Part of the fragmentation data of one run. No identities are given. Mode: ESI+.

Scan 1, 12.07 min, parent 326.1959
44.9670 8
57.0111 41
58.9850 100
68.9811 6
71.0090 18
85.0320 19
89.0340 31
96.9601 6
100.0540 8
116.9581 12
121.0830 33
123.1540 10
161.0011 8
163.1620 9
165.0171 33
175.1060 14
179.0690 6
183.1020 24
210.0381 6
233.2201 9
262.3030 7
269.9240 14
273.2320 7
280.2460 10
281.0670 6
298.0740 6
308.1870 25
309.2131 6

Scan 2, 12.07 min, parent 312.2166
56.9930 13
68.9991 13
72.8970 13
85.0640 5
86.0690 6
87.9660 5
90.9310 14
112.1000 37
131.0031 8
141.1060 8
160.9530 12
169.0511 28
193.1171 6
197.0040 14
199.0611 18
221.0500 23
222.0721 46
225.0921 15
225.8891 15
226.1980 7
227.0330 100
238.9510 25
240.0820 44
249.0800 7
267.0881 6
276.8440 5
294.2191 6
295.0840 7

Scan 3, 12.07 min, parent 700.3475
148.9440 46
166.9640 23
201.0231 18
220.9981 41
222.0101 62
223.1751 36
225.1140 80
226.0410 19
226.8601 57
238.3001 27
239.0750 84
240.1590 54
241.1660 49
283.0880 18
285.3391 18
286.1870 100
287.1510 96
295.0161 60
295.9950 33
297.0360 39
299.1450 21
299.7010 22
300.1360 47
301.0461 29
372.0951 39
405.1660 24
437.2300 62
683.3611 19

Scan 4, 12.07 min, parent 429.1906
56.9240 2
71.0910 2
72.9700 9
80.9990 4
90.9481 7
98.9351 18
111.0460 3
119.0620 16
121.1411 2
123.0520 3
133.0800 100
139.0921 2
140.0900 2
149.0720 7
166.9610 5
185.1821 3
203.1510 9
204.0811 7
205.0441 4
208.9220 5
279.1741 4
325.1570 3
340.9630 5
359.0341 28
411.2500 3

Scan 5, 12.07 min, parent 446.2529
56.9020 8
68.9191 4
70.9930 11
72.9950 9
85.0940 11
91.0661 7
99.0240 7
100.0890 3
111.0230 4
119.0151 69
120.1011 39
129.0421 6
133.0170 100
135.0930 21
136.0220 11
146.9890 4
149.0841 56
150.9781 4
167.0470 7
224.9660 4
278.9770 5
281.1481 3
282.1770 3
342.9561 5
358.9630 3
360.0500 7
361.0381 25
416.3200 5

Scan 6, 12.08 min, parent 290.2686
55.9350 11
57.0351 16
58.0060 11
70.9670 6
74.0380 29
81.0680 11
85.0170 9
86.0950 9
87.9830 11
95.0081 5
99.0870 11
102.0500 12
118.0790 9
121.0780 9
122.0710 26
142.9480 6
145.0080 6
168.1161 9
201.8690 5
202.2130 6
226.0010 5
228.1500 5
234.2751 20
241.8670 6
242.2861 100
248.0871 6
272.1711 19
273.1490 5

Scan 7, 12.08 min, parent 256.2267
56.9980 56
59.9080 24
67.0990 17
68.9920 66
81.0480 52
83.0810 54
85.0271 18
87.9800 25
88.9831 17
95.0920 100
97.1120 35
107.0220 14
109.0880 43
110.0220 17
111.1020 38
119.0260 13
121.1070 38
123.0800 30
132.9700 27
136.1340 13
137.0390 14
151.1150 13
179.0681 18
196.1970 35
200.1890 30
203.1281 30
213.9790 18
238.1560 24

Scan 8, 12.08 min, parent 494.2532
69.0090 10
80.0230 100
80.9750 5
83.0411 3
84.9320 4
98.8850 4
102.0891 8
110.9280 4
119.0810 79
120.0971 16
123.1000 7
129.0500 7
133.1001 5
134.0741 6
135.0410 30
148.0420 5
179.1240 4
183.9731 8
202.0640 9
223.0480 4
251.1021 4
285.2680 10
406.7890 4
408.1580 4
412.3851 6
459.3520 4
476.1711 4
477.0340 10

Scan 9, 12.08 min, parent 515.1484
83.0220 6
100.1281 100
101.0810 26
119.1480 56
120.1410 7
121.1100 11
135.0260 6
225.0130 2
317.0180 3
415.3340 2
416.1110 2
421.0510 9
469.1650 3

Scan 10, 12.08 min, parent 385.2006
73.0510 12
81.0860 2
91.0920 12
99.0710 13
102.0650 6
119.1271 100
123.0790 4
135.0980 2
149.0570 18
166.9951 14
184.0910 3
202.0690 6
221.0500 34
225.0791 82
227.0350 17
229.0331 2
239.0341 38
243.8890 2
280.9750 2
284.7231 2
285.2630 3
295.1530 13
299.0880 18
313.0050 5

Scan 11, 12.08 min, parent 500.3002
58.9890 3
68.9531 3
71.0350 5
74.0310 7
86.0871 100
89.0950 8
93.0901 2
117.0720 4
119.0900 10
122.9230 5
133.0441 12
175.0400 4
177.0731 5
184.1270 3
201.1700 3
201.9690 5
215.9680 3
233.0871 4
271.2761 3
341.0110 3
412.1820 2
440.2641 3
441.1270 3
453.0061 5
454.1151 11
465.9100 2
472.0391 3
483.3240 4

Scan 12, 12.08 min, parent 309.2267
54.9100 3
56.9380 10
69.0341 5
71.0791 5
72.9791 19
82.9870 5
85.0171 3
91.0970 17
92.9750 3
95.1251 6
97.0640 6
109.0281 6
111.0851 4
121.0431 4
123.0731 3
124.9960 3
133.0681 4
160.9561 6
163.0420 5
195.1791 4
209.0930 3
221.0260 72
225.0331 37
226.9900 6
237.1221 5
239.1360 100
265.1031 3
293.2020 6

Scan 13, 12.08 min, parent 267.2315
56.9581 100
69.0530 52
70.9631 22
81.0690 31
83.0651 35
84.9700 29
97.0700 20
99.0591 31
107.0780 23
108.9730 23
113.0480 18
119.0680 27
121.0300 17
123.0510 36
133.1410 29
137.0780 19
147.1430 23
151.0430 29
165.0830 19
179.1620 19
193.0620 17
206.9460 33
209.0591 18
221.1771 30
225.1890 18
239.1160 31
248.9241 18
249.2700 31

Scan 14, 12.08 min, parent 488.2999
68.9530 2
74.0961 40
75.0670 10
75.9560 15
94.9661 3
98.9240 8
102.0740 6
110.9521 6
117.0370 3
119.0461 100
120.0571 38
121.1200 5
129.1161 3
132.9990 9
135.1221 17
136.0050 9
147.0920 3
245.9540 2
281.1490 4
282.1850 3
353.0311 3
395.2431 4
415.3871 2
416.1680 5
419.9020 3
455.0280 2
472.2650 2
473.2931 2

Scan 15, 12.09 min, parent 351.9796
54.9000 4
57.9240 5
81.0090 3
83.9470 7
85.0680 6
89.0181 5
97.0540 3
99.0971 100
101.0660 12
101.9411 7
123.0930 18
143.0220 4
145.1151 3
164.9860 5
171.0850 7
173.1360 7
193.0211 4
202.1500 19
203.2180 4
216.2311 3
228.0661 4
229.1130 4
235.1700 3
245.1310 5
282.0660 4
284.0490 5
324.1690 3
334.1171 4

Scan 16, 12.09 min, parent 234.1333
54.9530 14
56.9890 18
59.0040 6
68.9680 4
71.0120 8
83.0450 14
89.0390 8
91.0161 3
99.0070 4
101.0220 8
111.0270 60
121.9421 5
128.8680 6
133.0170 3
138.9451 4
145.9671 6
146.9440 8
155.0350 93
160.1110 4
173.0580 100
174.8880 4
177.8320 3
188.0131 4
199.0500 11
206.0320 6
216.1471 5
217.1221 91
219.0690 3

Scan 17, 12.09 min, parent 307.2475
56.9091 17
58.9541 99
68.9191 15
81.0180 19
83.0400 17
93.0150 11
95.0570 16
97.0970 13
99.0940 29
107.0991 14
109.0400 22
110.9730 14
121.0010 100
123.0041 18
125.0141 13
134.0580 13
134.9941 14
137.0920 12
144.9681 11
148.9330 15
159.0451 16
163.1670 15
213.0491 47
219.0950 12
229.2110 12
247.0170 12
271.0751 20
289.1340 38

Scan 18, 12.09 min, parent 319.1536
54.9260 6
71.0331 7
80.9540 8
83.9610 6
94.9620 13
98.9970 53
104.9870 16
107.1260 5
120.9741 35
123.1591 16
133.1580 6
135.0670 6
145.0811 8
146.9191 6
149.0421 15
163.1261 5
177.0420 6
201.1290 5
202.1250 9
223.0401 5
225.0081 11
237.3011 6
241.1080 6
245.1131 9
258.9820 7
283.1681 5
291.0551 12
301.1590 100

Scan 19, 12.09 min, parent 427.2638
56.9630 10
71.0450 16
81.0690 3
97.1021 3
133.0040 6
139.0661 32
149.0680 3
157.1420 3
167.1261 3
185.0491 28
203.0860 100
427.2660 3

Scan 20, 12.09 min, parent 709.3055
114.8871 2
119.1570 2
133.0420 5
140.8470 3
199.1571 7
202.0491 4
211.9620 4
272.1550 5
277.8780 3
278.3180 3
295.0781 100
295.7121 4
372.8440 3
400.2951 3
423.3900 3
430.0010 3
437.2330 60
438.1111 7
452.8350 4
453.1880 5
463.4231 3
469.1800 4
479.9250 3
495.1501 3
570.2280 4
588.9700 3
629.4100 3
646.3420 3

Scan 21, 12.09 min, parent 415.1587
119.1620 59
120.1250 100
133.0800 5
134.0580 3
135.0370 8
136.0650 5

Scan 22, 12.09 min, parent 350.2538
54.9880 8
56.0320 7
56.9900 6
80.9740 11
82.8910 7
96.9171 7
99.0130 10
101.0940 9
102.1060 11
121.0901 6
123.0411 20
133.0790 30
135.0390 7
143.0880 23
147.1010 9
148.0641 7
164.1441 6
171.0880 100
202.0350 31
209.1420 8
216.1440 19
228.1350 8
228.9501 7
229.7700 7
250.1680 8
284.2760 7
315.2561 8
332.2101 15

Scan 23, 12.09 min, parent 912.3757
166.1381 3
169.0360 3
246.8211 5
303.3320 3
348.0170 3
356.2431 3
405.1010 4
422.0460 6
423.3121 3
430.9260 3
437.2361 100
437.8240 15
445.7510 3
451.2271 8
452.2210 36
495.3450 3
496.1720 4
497.0780 3
498.2061 3
564.3230 6
613.1600 3
657.4531 7
687.2770 4
766.4050 5
810.2230 4
812.6490 4
820.4100 4
831.0800 5

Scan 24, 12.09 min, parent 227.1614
54.9771 100
56.0261 30
57.0170 31
59.9030 18
66.9380 31
69.0790 17
71.0451 9
73.0250 23
80.9990 40
84.0851 27
85.0690 13
88.0741 33
93.0920 10
97.0930 28
100.1170 8
104.9390 14
109.1020 48
110.9601 9
119.1100 16
123.0091 13
133.1350 18
141.1131 10
147.0671 8
151.0251 11
175.1681 22
182.1760 9
200.0461 17
210.1230 15

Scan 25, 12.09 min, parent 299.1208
54.9551 12
56.9690 19
67.0500 7
69.0031 15
71.0100 6
81.0730 14
83.0441 19
85.0340 9
95.0220 11
107.1000 9
117.1441 7
119.1020 8
123.1360 16
133.1210 86
134.1080 41
135.0400 45
159.0191 6
165.0320 16
172.9131 8
225.0641 6
227.1251 6
229.1080 7
253.1820 6
256.9781 6
281.1121 100
282.8380 8
283.1710 10
284.9950 7

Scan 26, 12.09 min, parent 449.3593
80.9530 1
83.0051 1
111.0040 1
117.0561 1
119.0551 7
123.1301 1
129.1050 2
133.0010 20
134.0220 12
134.9750 2
136.0500 1
147.1150 1
150.9771 2
152.0691 1
153.0080 3
279.0910 2
280.1490 3
285.1721 1
296.8880 2
297.2010 2
297.6780 1
298.1620 6
336.9070 2
337.3390 4
363.2391 1
393.1170 5
413.9900 1
449.3560 100

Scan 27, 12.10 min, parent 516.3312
56.8930 4
84.0940 3
86.1020 6
91.1061 4
101.1260 4
103.1050 100
119.0920 90
120.0140 32
123.0770 7
132.9910 3
135.0250 16
136.1230 4
184.0801 3
202.0700 12
208.9240 5
216.0370 5
220.9740 5
225.0310 11
238.9530 9
281.0230 6
285.3120 10
391.7931 5
416.1710 11
469.1840 6
470.9250 8
471.3061 5
485.1911 5
499.0910 3

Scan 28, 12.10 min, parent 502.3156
88.1011 100
89.0930 20
119.1411 19
120.1240 7
121.0540 5
135.1070 3
298.9870 2
409.1750 5
415.0630 2
416.2010 3

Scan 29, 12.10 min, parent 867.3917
184.8630 4
199.1180 3
223.1380 3
251.9551 5
284.2681 4
342.0090 3
399.3980 4
437.1990 54
438.0540 40
438.4391 28
439.2150 50
445.1990 6
453.0560 7
453.3781 24
454.1500 50
454.7580 4
455.1410 100
475.4290 5
502.5820 4
571.1560 3
579.4100 4
587.3071 8
614.7410 3
624.4330 4
697.0480 5
752.1620 5
791.0680 3
815.5400 3

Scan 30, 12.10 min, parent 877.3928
80.9110 2
83.9920 2
200.0470 3
365.9601 3
437.1350 100
438.1560 4
462.1110 3
463.2680 52
475.5260 5
525.3430 3
527.2200 2
545.1050 2
685.4941 2
707.2310 2
725.4200 3
737.3760 2
769.5020 4
774.7390 2
797.2150 2
849.2920 4
859.5450 18

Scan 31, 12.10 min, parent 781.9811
177.0231 48
183.9690 54
216.1170 90
243.2190 37
245.7830 36
279.9781 33
284.1870 54
285.1261 100
297.7951 51
300.0160 31
323.7820 44
367.0630 33
378.8130 29
427.1581 72
436.1451 32
438.7890 51
449.4030 33
462.2861 35
463.0881 34
534.3120 91
541.8831 54
543.3840 40
582.6840 40
583.3370 38
599.3620 32
624.1771 33
674.8870 33
738.8881 40

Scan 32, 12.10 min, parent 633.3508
80.9150 9
84.1181 6
99.0160 13
100.1000 9
101.9401 10
123.0530 33
133.1110 8
136.0131 11
159.0360 12
165.1241 7
202.1881 24
216.1100 100
219.0070 14
298.0860 8
325.7050 8
343.0700 6
383.1150 11
384.7660 10
405.3460 7
418.9790 20
419.3450 52
453.1141 10
467.2820 7
485.2830 6
567.6680 9
570.1581 9
597.4610 22
598.2531 7

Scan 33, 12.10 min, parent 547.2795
80.8821 3
82.9790 2
101.9890 3
116.0680 11
119.0740 19
123.1120 7
132.0680 3
133.0251 100
133.9780 46
135.0461 6
159.1011 3
164.9440 2
279.3210 3
292.8600 2
399.0521 3
404.9000 2
448.2250 4
449.0370 3
453.3050 2
454.2860 4
455.2620 2
460.2251 2
502.1551 3
513.8571 3

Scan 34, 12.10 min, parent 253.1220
54.9480 23
56.9470 94
67.0181 17
69.0920 44
81.1100 41
83.0080 47
85.0100 26
93.0180 15
95.0691 55
97.0301 34
98.9690 79
105.0640 16
109.0680 51
119.0680 41
121.1100 14
123.0210 43
133.1070 17
135.0400 21
137.1470 30
140.9670 50
151.0500 19
175.0930 20
177.1870 13
179.1270 57
193.1290 29
197.1631 100
217.0261 17
235.1221 100

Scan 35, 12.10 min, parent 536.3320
72.9910 4
90.9961 3
104.1050 8
119.0341 5
122.0950 57
123.0841 6
148.9420 17
167.1010 13
202.1250 3
221.1011 5
223.0950 4
227.0340 2
239.0670 5
240.1961 2
281.0570 14
283.1070 2
284.1420 3
284.7321 4
285.1090 2
299.0220 100
344.8330 6
345.1641 4
358.9701 11
414.9920 30
415.4561 3
464.9380 5
502.8970 3
503.2561 5

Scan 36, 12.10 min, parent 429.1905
71.0650 5
73.0790 12
81.0920 6
91.0361 17
99.0200 14
110.8710 7
118.0980 10
119.1001 100
120.0580 13
123.1350 32
132.9980 69
134.0090 52
135.0571 16
145.0881 7
148.9700 13
159.0160 16
215.0730 5
216.0540 77
217.8830 5
260.9691 5
278.9520 9
324.2050 6
341.9080 9
343.8401 5
358.8200 10
359.2601 8
360.0280 44
413.1140 6

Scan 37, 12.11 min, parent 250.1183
56.9860 90
58.0740 50
79.0590 100
81.9981 31
84.0510 59
87.0741 35
95.9560 29
99.1000 76
106.0190 24
109.9440 24
118.9991 38
123.0371 31
129.8980 22
130.9341 28
137.9870 27
139.9470 25
144.9520 64
148.0390 25
150.1000 27
158.9670 92
160.9511 37
162.1960 63
169.9591 30
193.2201 29
193.9210 52
206.1040 32
222.1750 30
232.1040 82

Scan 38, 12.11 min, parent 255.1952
54.9550 23
56.9291 100
69.0190 43
70.9970 46
80.9530 24
83.0321 38
95.1080 37
97.0900 30
99.0090 26
107.0470 18
109.1220 64
111.0041 18
121.0310 25
123.0980 24
133.0830 21
135.1310 23
139.0891 23
142.0300 24
149.1401 29
151.0520 25
156.9610 22
171.0600 23
181.0710 17
193.1481 16
195.1310 82
199.0960 96
213.0981 41
237.1461 46

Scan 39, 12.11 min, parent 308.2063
54.9080 5
56.9630 20
59.0101 100
69.0070 11
81.1161 10
83.1070 14
84.0601 5
85.0310 11
93.1180 5
95.0751 7
99.0871 4
101.9950 7
107.0810 13
109.0140 12
111.0901 10
114.8380 6
117.0300 8
123.0340 31
127.0820 6
133.0401 10
135.0750 12
143.1060 4
151.0681 8
202.0591 9
207.1650 6
249.1070 5
263.2211 5
291.1590 9

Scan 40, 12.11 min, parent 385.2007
73.0340 12
74.0810 6
85.0600 11
91.0670 16
99.0230 11
119.0611 100
120.0460 65
135.1691 4
145.0340 4
148.9500 9
149.9300 7
166.9361 9
168.0040 8
221.0190 17
222.0670 18
225.0520 48
225.9651 54
226.9650 8
228.0741 8
239.1371 20
240.0720 32
244.8960 4
295.8270 5
296.1590 9
299.1281 6
299.9680 17
327.0470 6
369.2800 3

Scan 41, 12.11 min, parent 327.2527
56.9641 9
58.9791 3
66.9360 4
81.1071 3
84.9620 5
89.0870 4
95.0871 11
99.0171 100
105.0451 4
109.1060 4
111.1170 6
113.0281 3
121.0320 5
123.0200 5
137.0471 5
151.9300 4
153.0260 17
162.8610 4
169.0110 3
174.9500 19
215.0551 4
227.9770 4
229.1510 4
232.9500 27
250.9950 20
271.1270 3
281.0351 5
309.1511 8

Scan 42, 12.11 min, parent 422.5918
56.9780 21
81.0180 17
84.0670 33
100.1380 16
124.1210 25
127.1641 37
135.0981 23
143.0610 58
145.0570 20
159.0470 25
184.0450 80
195.1420 24
202.0460 89
227.1530 19
245.0420 31
250.3001 100
263.3310 30
284.1270 30
285.1360 26
325.2610 16
326.1450 23
326.9860 21
338.2080 19
355.9200 80
360.1671 26
368.1890 16
404.3891 25
405.8891 16

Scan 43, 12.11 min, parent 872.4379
119.0040 100
120.0051 43
133.0540 29
135.0760 39
144.9430 17
173.1230 22
237.0940 18
282.1030 31
284.8710 26
352.9001 18
375.1360 21
412.2940 18
416.1010 18
437.4011 41
438.2000 99
441.2780 39
443.2030 23
444.1850 21
447.2030 27
454.2090 31
457.8270 27
524.0020 27
558.7230 18
615.8240 18
616.3260 18
716.3900 20
782.1590 26
792.4700 20

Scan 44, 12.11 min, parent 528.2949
70.0060 4
80.9790 4
89.0110 8
98.1261 3
114.0910 14
115.1010 5
116.0171 100
119.0910 26
123.0410 5
133.0070 5
135.0200 6
164.9600 3
201.9451 4
233.1421 2
284.2350 3
303.1040 2
355.0520 2
369.1451 5
450.0460 3
470.2901 3
484.1511 2
512.4880 4

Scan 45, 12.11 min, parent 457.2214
91.0541 2
102.0750 4
103.1431 2
119.1380 100
133.0090 11
150.9920 3
199.9031 2
202.1270 4
215.1030 2
241.0591 4
246.1531 4
307.2030 3
327.3281 2
335.3180 3
439.2100 5
440.2551 6

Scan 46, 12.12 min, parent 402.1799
72.9370 12
98.9871 100
99.9761 31
119.1450 28
120.1370 19
123.0560 9
129.0300 11
135.0021 7
143.0270 7
149.0451 19
149.9920 9
156.9180 10
166.9941 13
167.9151 8
171.0570 18
185.1160 10
202.1800 9
221.1820 20
222.1390 27
225.0430 52
226.0531 61
228.0630 12
239.0390 26
240.0331 38
295.1180 23
296.0670 56
300.0900 21
314.1120 21

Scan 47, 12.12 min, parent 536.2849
72.9370 4
91.0820 4
119.0580 4
122.1151 62
123.1510 4
149.0100 16
167.0480 16
184.0621 4
202.1000 4
216.1771 3
221.0311 3
223.0311 5
225.0891 2
239.1801 4
281.1251 16
283.0230 2
284.0500 2
284.7080 2
285.1520 3
299.0651 100
344.9540 14
358.8971 14
415.0400 31
464.9431 3
502.9040 3
503.2671 5
518.4440 2
519.2190 2

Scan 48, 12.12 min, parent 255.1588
54.9221 32
56.9400 100
68.9890 41
71.0200 25
81.0530 33
83.1000 40
85.0950 23
95.0571 33
99.0510 15
109.1220 33
114.0241 15
121.0051 34
123.1610 24
135.0271 17
137.0461 32
142.0450 18
149.0500 22
151.0551 20
153.0010 25
157.0440 18
166.8890 15
180.8770 15
181.1950 15
195.1071 55
199.0240 67
209.1911 20
213.0620 24
237.1890 32

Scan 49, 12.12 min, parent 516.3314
61.9020 18
85.0330 16
86.0731 25
87.9460 11
103.1430 94
104.1030 56
111.0900 6
119.0950 100
123.0370 5
129.0171 6
132.9880 8
135.1391 21
168.1351 6
184.1221 9
201.9871 7
220.8140 7
221.9970 8
224.9560 12
226.0690 6
239.0471 10
240.0910 6
285.1761 6
295.1020 6
417.0150 7
470.2430 6
472.0061 9
483.1841 6
512.2490 6

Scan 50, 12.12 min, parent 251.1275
56.9660 20
59.0091 100
68.9271 5
80.9941 5
83.0901 4
95.0520 15
97.0780 4
98.9770 24
107.1090 8
109.0540 10
117.0001 4
120.0520 7
123.0890 6
133.0550 5
134.9950 11
145.0961 5
149.0940 31
153.0181 10
163.0150 5
180.9781 4
191.1670 5
193.0700 5
194.8390 6
205.2100 4
208.1091 6
209.0980 10
233.1550 14
236.1171 6

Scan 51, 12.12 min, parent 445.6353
56.9901 9
58.0200 2
71.9600 3
84.0791 3
97.0530 2
99.0340 5
102.0920 10
121.0851 5
123.1311 11
139.0410 15
140.1520 6
143.0391 4
157.0080 4
167.0180 4
184.0440 10
185.1100 23
186.1091 14
202.2350 12
203.0791 100
204.0921 51
208.9730 3
284.2660 4
284.9411 7
302.2450 3
318.3580 2
334.6741 19
335.3961 2
412.3530 4

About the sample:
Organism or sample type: Homo sapiens
Instrument: Orbitrap Eclipse
Study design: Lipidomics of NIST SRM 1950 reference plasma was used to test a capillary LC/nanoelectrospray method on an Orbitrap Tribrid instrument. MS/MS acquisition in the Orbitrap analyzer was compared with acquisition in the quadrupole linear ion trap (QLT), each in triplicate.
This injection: method: MS/MS in quadrupole linear ion trap; material: plasma (NIST SRM 1950 reference material)
Study: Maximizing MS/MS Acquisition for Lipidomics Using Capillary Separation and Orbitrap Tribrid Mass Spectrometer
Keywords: lipidomics, nanoLC, tribrid instrument
Accession: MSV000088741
